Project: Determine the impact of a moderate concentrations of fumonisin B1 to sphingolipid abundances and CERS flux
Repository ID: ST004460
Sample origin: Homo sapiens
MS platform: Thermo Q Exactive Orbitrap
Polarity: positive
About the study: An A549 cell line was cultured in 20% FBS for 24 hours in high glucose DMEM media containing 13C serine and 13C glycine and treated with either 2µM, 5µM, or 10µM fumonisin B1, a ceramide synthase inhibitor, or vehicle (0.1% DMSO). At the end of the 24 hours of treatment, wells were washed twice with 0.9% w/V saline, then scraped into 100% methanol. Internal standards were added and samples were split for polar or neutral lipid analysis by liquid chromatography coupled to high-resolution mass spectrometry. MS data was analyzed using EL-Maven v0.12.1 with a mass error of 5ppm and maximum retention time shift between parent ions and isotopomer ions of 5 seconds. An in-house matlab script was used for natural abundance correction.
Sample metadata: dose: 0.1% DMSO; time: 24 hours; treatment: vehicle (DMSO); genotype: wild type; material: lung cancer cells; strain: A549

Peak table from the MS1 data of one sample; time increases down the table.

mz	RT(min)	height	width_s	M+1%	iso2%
729.544	10.22	1.9e6	5	35	11
756.481	10.22	6.5e5	5	39	13
712.518	10.22	5.2e5	5	49	-
1155.738	10.22	2.1e5	5	65	53
328.321	10.23	1.2e6	4	21	-
603.534	10.23	3.0e5	9	37	-
1195.222	10.24	4.8e5	4	40	-
523.473	10.24	1.8e5	9	31	-
879.500	10.24	1.8e5	5	51	-
597.488	10.25	3.3e5	6	51	-
711.492	10.25	2.4e5	6	40	-
776.581	10.26	1.4e6	5	49	13
798.564	10.26	3.0e5	9	49	-
874.544	10.26	2.5e5	6	49	-
851.523	10.27	4.1e5	7	48	16
817.500	10.27	2.8e5	12	-	-
776.298	10.27	1.9e5	5	31	-
522.392	10.27	1.6e5	5	42	-
870.538	10.27	1.5e5	12	-	-
887.564	10.28	4.5e5	17	-	-
566.455	10.28	4.2e5	6	35	-
812.544	10.28	3.1e5	11	-	-
785.508	10.28	2.2e5	5	36	-
858.281	10.29	7.1e5	7	39	-
676.492	10.29	3.2e5	9	-	-
876.291	10.30	5.2e5	7	32	-
427.357	10.30	2.2e5	6	31	-
898.273	10.30	2.2e5	6	30	-
582.546	10.31	3.0e5	7	36	-
587.502	10.31	2.6e5	7	-	-
913.498	10.31	2.6e5	12	56	-
388.358	10.31	1.6e5	5	-	-
891.516	10.32	6.3e5	16	56	-
640.413	10.32	3.7e5	5	53	-
720.573	10.32	1.6e5	5	58	-
645.369	10.33	3.3e5	5	46	-
385.305	10.33	2.8e5	4	21	-
661.528	10.34	4.4e5	5	39	-
666.619	10.34	3.5e5	54	55	-
567.324	10.34	2.4e5	5	40	-
497.382	10.34	1.8e5	40	-	-
671.575	10.34	1.8e5	25	-	-
573.488	10.34	1.7e5	13	51	-
369.351	10.34	3.8e5	57	-	-
719.570	10.34	3.6e5	6	-	-
565.519	10.34	2.5e5	8	-	-
853.482	10.34	2.3e5	6	52	-
774.565	10.34	2.2e5	8	48	-
696.599	10.35	1.9e6	7	38	8
831.500	10.35	6.5e5	6	44	-
826.545	10.35	5.4e5	6	45	12
809.518	10.35	3.6e5	7	44	-
756.311	10.35	2.7e5	6	26	-
862.560	10.36	2.8e5	13	-	-
818.504	10.37	1.7e5	9	-	-
777.507	10.38	2.2e5	5	43	-
795.517	10.38	2.1e5	6	48	-
710.616	10.38	1.6e5	4	43	-
798.279	10.39	2.1e5	5	28	-
760.559	10.39	1.7e5	5	48	-
758.287	10.40	1.4e6	5	28	-
1571.887	10.40	1.0e6	5	90	47
786.446	10.40	8.1e5	5	79	-
339.289	10.40	7.1e5	6	20	-
1566.931	10.40	6.1e5	4	81	42
1549.905	10.40	5.1e5	4	85	36
734.497	10.40	5.1e5	10	-	-
366.139	10.40	4.2e5	5	-	-
551.559	10.40	3.8e5	4	42	-
808.428	10.40	3.6e5	5	42	-
1166.761	10.40	3.5e5	4	59	22
793.324	10.40	3.4e5	4	23	-
766.450	10.40	2.5e5	4	86	-
354.373	10.40	1.9e5	7	-	-
805.423	10.40	1.8e5	4	37	-
776.298	10.40	1.6e5	4	-	-
859.490	10.40	1.6e5	6	39	-
838.560	10.41	1.8e6	10	52	14
843.515	10.41	1.4e6	10	50	-
797.437	10.41	9.4e5	5	71	-
1184.772	10.41	7.8e5	5	62	24
777.441	10.41	5.6e5	5	89	-
865.497	10.41	3.4e5	14	54	-
783.969	10.41	3.1e5	4	88	-
713.612	10.41	2.7e5	5	51	-
694.429	10.41	2.6e5	4	64	-
794.430	10.41	1.9e5	5	84	-
1258.809	10.41	1.8e5	4	60	-
875.665	10.41	1.8e5	4	45	-
875.279	10.41	3.8e5	10	-	-
884.565	10.42	3.8e5	5	59	-
808.930	10.42	2.7e5	4	-	-
739.513	10.42	2.2e5	8	-	-
750.565	10.43	7.4e5	5	46	-
463.378	10.43	2.0e5	6	38	-
492.327	10.44	2.6e5	5	32	-
736.504	10.44	2.6e5	9	-	-
874.275	10.45	1.1e6	18	-	-
759.489	10.45	6.6e5	9	38	-
902.576	10.45	4.3e5	5	54	-
735.501	10.45	3.0e5	10	-	-
680.522	10.45	2.8e5	5	-	-
791.308	10.46	6.1e5	5	-	-
888.577	10.47	3.0e5	9	55	-
852.560	10.47	1.9e6	8	53	14
857.516	10.47	1.7e6	8	48	-
835.534	10.47	1.1e6	8	48	-
754.641	10.47	1.0e6	7	47	12
879.497	10.47	5.0e5	5	43	-
781.471	10.47	2.4e5	9	-	-
719.430	10.47	1.8e5	4	60	-
1393.889	10.48	6.2e5	4	66	30
636.496	10.48	4.2e5	6	42	-
845.520	10.48	1.6e5	10	-	-
803.523	10.49	1.0e6	6	45	-
821.533	10.49	7.7e5	10	50	13
1415.871	10.49	6.4e5	5	73	27
1410.916	10.49	5.8e5	5	75	27
488.395	10.49	3.1e5	5	35	-
850.252	10.50	7.0e5	5	81	60
905.516	10.50	6.1e5	5	64	-
883.535	10.50	3.6e5	4	71	-
445.368	10.50	2.8e5	6	29	-
1401.860	10.50	2.2e5	4	74	66
900.560	10.51	9.7e5	5	61	-
1406.814	10.51	2.9e5	5	76	46
710.512	10.51	2.7e5	6	40	-
342.337	10.51	1.9e5	6	-	-
927.498	10.51	1.8e5	4	-	-
623.504	10.52	1.3e6	5	52	-
772.302	10.52	2.1e5	4	-	-
340.357	10.53	5.0e5	4	21	-
687.544	10.53	3.7e5	7	52	-
756.310	10.53	3.5e5	5	36	-
1384.832	10.53	2.4e5	6	90	-
833.505	10.53	1.8e5	5	-	-
313.274	10.53	1.6e5	8	-	-
897.490	10.54	4.0e5	5	68	-
722.533	10.54	1.8e5	4	-	-
893.532	10.54	1.6e5	10	-	-
808.513	10.54	1.6e5	4	-	-
647.423	10.54	2.1e6	7	43	11
717.554	10.54	1.3e6	5	39	12
903.498	10.54	1.0e6	5	52	-
682.460	10.54	8.1e5	5	51	13
811.523	10.54	6.6e5	6	53	-
1740.044	10.54	3.0e5	3	92	49
793.324	10.54	2.5e5	5	-	-
798.279	10.54	1.9e5	4	-	-
591.360	10.54	1.6e5	3	-	-
758.286	10.55	1.6e6	5	32	-
542.324	10.55	4.8e5	5	30	-
433.331	10.55	3.5e5	13	-	-
776.297	10.55	3.2e5	4	-	-
698.512	10.55	2.7e5	5	50	-
786.510	10.55	2.6e5	9	-	-
687.415	10.55	2.4e5	6	46	-
845.531	10.55	1.9e5	9	-	-
1622.048	10.55	1.8e5	4	88	-
864.576	10.56	2.5e5	11	53	-
807.485	10.56	1.8e5	6	-	-
950.573	10.56	1.6e5	5	-	-
654.449	10.56	1.6e5	3	-	-
928.592	10.57	8.1e5	5	54	48
760.513	10.57	7.1e5	8	56	41
1181.753	10.57	2.4e5	5	68	-
798.565	10.57	1.9e5	6	-	-
769.499	10.57	1.6e5	3	-	-
787.523	10.58	1.8e6	5	40	-
785.505	10.58	5.2e5	9	-	-
809.504	10.58	4.5e5	4	36	-
782.495	10.58	1.8e5	9	53	-
608.465	10.59	5.9e5	6	32	-
750.565	10.59	5.7e5	6	46	-
812.682	10.59	5.1e5	7	58	-
776.580	10.59	4.8e5	7	42	-
804.612	10.59	3.5e5	6	42	-
764.544	10.59	1.8e5	6	-	-
774.281	10.60	1.8e6	5	31	-
791.308	10.60	1.1e6	5	37	-
796.263	10.60	2.5e5	5	-	-
931.532	10.61	5.2e5	4	41	-
872.529	10.61	4.2e5	3	38	-
744.234	10.61	3.2e5	6	37	-
686.182	10.61	2.4e5	6	-	-
828.253	10.61	2.0e5	13	-	-
1295.215	10.61	1.9e5	6	-	-
828.565	10.61	1.6e6	5	46	16
649.519	10.61	1.2e6	6	45	10
926.576	10.61	1.0e6	5	48	-
910.552	10.61	1.7e5	4	-	-
840.558	10.61	1.6e5	4	-	-
661.438	10.62	3.0e5	4	-	-
746.250	10.62	2.6e5	6	46	-
872.657	10.63	6.5e5	9	60	-
681.428	10.63	5.4e5	5	42	-
690.507	10.63	4.6e5	13	51	-
1735.089	10.63	3.3e5	5	90	63
706.538	10.63	3.0e5	9	-	-
698.455	10.63	2.5e5	5	-	-
1227.758	10.63	2.5e5	4	-	-
929.513	10.64	9.3e5	7	55	-
923.505	10.64	5.8e5	5	59	-
760.265	10.64	2.2e5	6	-	-
1730.131	10.64	2.0e5	3	115	-
1713.106	10.64	1.6e5	3	89	-
751.523	10.65	1.0e6	9	-	-
563.503	10.65	7.0e5	13	38	-
1787.116	10.65	5.9e5	4	73	65
592.321	10.65	5.7e5	5	33	-
837.538	10.65	5.4e5	7	-	-
1792.074	10.65	5.2e5	4	93	54
1660.066	10.65	3.1e5	3	77	-
1560.083	10.65	2.4e5	4	105	-
554.514	10.65	1.9e5	7	-	-
924.792	10.65	1.7e5	15	-	-
1815.054	10.65	1.7e5	3	-	-
852.611	10.65	1.6e5	8	-	-
1638.086	10.66	5.7e5	4	102	61
910.581	10.66	4.3e5	4	63	-
797.507	10.66	2.8e5	6	-	-
752.538	10.66	2.1e5	4	-	-
749.516	10.66	2.0e5	6	-	-
626.216	10.66	1.7e5	3	-	-
824.580	10.66	1.6e5	6	-	-
775.525	10.67	1.2e6	6	48	12
634.480	10.67	9.3e5	7	46	-
713.499	10.67	1.7e5	3	-	-
732.234	10.68	3.6e5	4	-	-
785.543	10.68	2.1e5	3	-	-
772.302	10.68	1.7e5	4	-	-
798.279	10.68	4.1e5	5	-	-
1226.808	10.68	3.2e5	4	78	-
840.576	10.68	2.8e5	7	-	-
748.512	10.68	2.7e5	8	-	-
908.562	10.69	4.9e5	5	44	-
477.467	10.69	3.7e5	5	31	-
868.570	10.69	1.9e5	4	-	-
793.320	10.69	1.8e5	8	-	-
773.504	10.70	2.0e5	8	-	-
780.538	10.71	1.6e6	6	45	11
784.512	10.71	3.6e5	5	53	-
870.724	10.71	2.5e5	7	-	-
1647.071	10.71	2.0e5	3	-	-
734.213	10.71	1.5e5	5	-	-
762.530	10.72	2.0e6	5	39	11
702.507	10.72	1.9e6	7	41	16
589.519	10.72	1.1e6	10	39	-
662.512	10.72	7.3e5	9	39	-
883.531	10.72	7.2e5	11	-	-
716.463	10.72	3.3e5	6	-	-
718.218	10.72	2.9e5	4	-	-
871.531	10.72	2.7e5	7	-	-
774.504	10.72	2.5e5	5	-	-
445.120	10.72	2.4e5	6	-	-
523.472	10.72	2.0e5	15	-	-
716.202	10.72	1.7e5	11	-	-
1502.070	10.72	1.6e5	3	-	-
479.482	10.73	1.7e6	5	41	-
740.548	10.73	1.1e6	4	38	15
567.528	10.73	5.0e5	5	-	-
866.574	10.73	4.6e5	7	53	-
876.629	10.73	4.5e5	4	-	-
501.464	10.73	2.8e5	5	-	-
849.549	10.73	2.5e5	6	-	-
778.503	10.73	2.3e5	4	-	-
429.089	10.73	2.2e5	7	-	-
1418.048	10.73	2.2e5	3	109	-
756.569	10.73	1.9e5	3	-	-
854.647	10.74	1.2e6	4	-	-
496.509	10.74	8.1e5	5	32	-
823.297	10.74	6.3e5	14	-	-
547.508	10.74	3.4e5	6	40	-
1732.283	10.74	3.0e5	3	94	-
1617.177	10.74	2.9e5	3	94	-
462.146	10.74	2.7e5	6	-	-
724.489	10.74	2.5e5	6	-	-
734.570	10.74	2.3e5	5	-	-
935.594	10.74	1.8e5	4	-	-
912.568	10.74	1.8e5	8	-	-
531.548	10.74	1.8e5	3	-	-
675.591	10.74	1.7e5	4	-	-
893.610	10.75	5.7e5	5	41	-
495.526	10.75	3.3e5	4	-	-
836.636	10.75	2.7e5	3	-	-
704.203	10.75	2.3e5	5	-	-
1762.176	10.75	2.2e5	4	93	-
512.531	10.75	2.1e5	4	-	-
833.515	10.75	2.0e5	7	-	-
775.549	10.75	1.9e5	5	-	-
788.296	10.75	2.7e5	4	-	-
388.355	10.75	2.5e5	4	-	-
934.550	10.75	2.3e5	5	-	-
800.581	10.75	1.9e5	7	-	-
936.597	10.75	1.9e5	3	-	-
792.574	10.75	1.8e5	12	-	-
796.263	10.76	7.1e5	5	-	-
531.513	10.76	3.5e5	6	-	-
811.559	10.76	2.6e5	4	77	-
824.301	10.76	2.6e5	13	-	-
637.519	10.76	2.6e5	6	-	-
690.187	10.76	2.3e5	5	-	-
926.667	10.76	2.0e5	5	71	-
706.182	10.76	1.9e5	3	-	-
876.802	10.76	1.6e5	21	-	-
748.547	10.76	1.5e5	8	-	-
794.533	10.76	1.5e5	4	-	-
845.531	10.76	1.5e5	4	-	-
551.503	10.77	9.9e5	8	46	-
642.317	10.77	2.8e5	4	-	-
605.550	10.77	2.5e5	11	-	-
551.540	10.77	2.0e5	8	-	-
739.522	10.78	1.4e6	5	43	-
568.566	10.78	5.1e5	8	39	-
573.522	10.78	4.6e5	5	37	-
996.802	10.78	3.5e5	37	-	-
787.532	10.78	2.5e5	5	57	-
761.503	10.78	2.5e5	4	-	-
737.516	10.78	1.9e5	5	-	-
880.591	10.79	1.0e6	5	42	41
895.531	10.79	8.7e5	5	50	-
912.596	10.79	8.5e5	5	54	23
714.279	10.79	6.6e5	4	-	-
549.524	10.79	6.0e5	7	41	-
701.431	10.79	4.3e5	6	60	-
736.527	10.79	4.2e5	5	38	40
731.307	10.79	2.1e5	3	-	-
676.171	10.79	2.0e5	3	-	-
603.535	10.79	2.0e5	10	-	-
799.519	10.79	1.8e5	4	-	-
797.266	10.79	1.7e5	4	-	-
664.457	10.79	1.6e5	9	-	-
890.575	10.80	2.0e6	5	48	14
810.528	10.80	1.1e6	5	61	49
873.549	10.80	1.0e6	4	50	-
739.506	10.80	8.4e5	4	42	-
681.455	10.80	7.7e5	5	-	-
835.519	10.80	7.3e5	6	58	-
650.512	10.80	7.1e5	5	35	-
695.444	10.80	4.3e5	5	39	-
566.551	10.80	4.1e5	8	41	-
825.538	10.80	2.3e5	5	-	-
711.475	10.80	2.2e5	3	-	-
616.463	10.80	1.6e5	4	-	-
623.386	10.81	5.2e5	5	-	-
585.524	10.81	4.6e5	5	34	-
737.502	10.81	3.1e5	6	-	-
736.513	10.81	2.9e5	6	-	-
671.384	10.81	2.7e5	4	-	-
841.555	10.81	2.7e5	6	-	-
738.505	10.81	2.5e5	4	-	-
832.510	10.81	2.4e5	4	-	-
584.525	10.81	1.8e5	3	-	-
867.536	10.81	1.6e5	4	-	-
845.554	10.82	4.6e5	4	54	-
748.572	10.82	3.7e5	3	-	-
858.280	10.82	3.6e5	5	-	-
771.527	10.82	3.4e5	5	53	-
619.566	10.82	2.2e5	10	-	-
774.528	10.82	1.9e5	9	-	-
741.528	10.82	1.9e5	4	-	-
715.283	10.82	1.6e5	4	-	-
709.609	10.82	1.3e6	5	-	-
806.554	10.82	1.2e6	15	-	-
666.428	10.82	1.0e6	5	55	-
790.312	10.82	5.4e5	5	-	-
772.301	10.82	5.3e5	4	-	-
593.339	10.82	4.9e5	4	50	-
664.469	10.82	2.2e5	3	-	-
621.582	10.82	1.9e5	4	-	-
759.714	10.83	1.1e6	24	-	-
801.538	10.83	9.0e5	5	49	31
777.538	10.83	7.0e5	10	-	-
688.528	10.83	4.4e5	7	-	-
756.553	10.83	4.2e5	5	45	-
628.366	10.83	3.7e5	7	-	-
798.529	10.83	2.4e5	5	-	-
734.509	10.83	2.3e5	3	-	-
1538.100	10.83	1.8e5	2	117	-
930.848	10.83	1.7e5	5	-	-
828.253	10.83	1.6e5	2	-	-
786.529	10.84	3.8e5	13	-	-
881.512	10.84	3.7e5	4	60	-
664.491	10.84	2.5e5	10	-	-
1547.157	10.84	2.3e5	3	-	-
778.636	10.84	2.2e5	10	-	-
878.575	10.85	1.8e6	5	53	-
789.538	10.85	1.5e6	15	48	-
668.465	10.85	8.7e5	4	35	-
1024.678	10.85	7.2e5	4	39	34
762.663	10.85	6.2e5	18	62	-
884.534	10.85	3.9e5	5	-	-
644.389	10.85	2.7e5	5	-	-
974.268	10.85	2.4e5	10	-	-
743.482	10.85	2.1e5	4	-	-
861.551	10.86	8.3e5	5	51	-
627.362	10.86	7.0e5	7	-	-
807.558	10.86	5.6e5	8	-	-
469.365	10.86	4.3e5	4	-	-
800.520	10.86	3.2e5	11	-	-
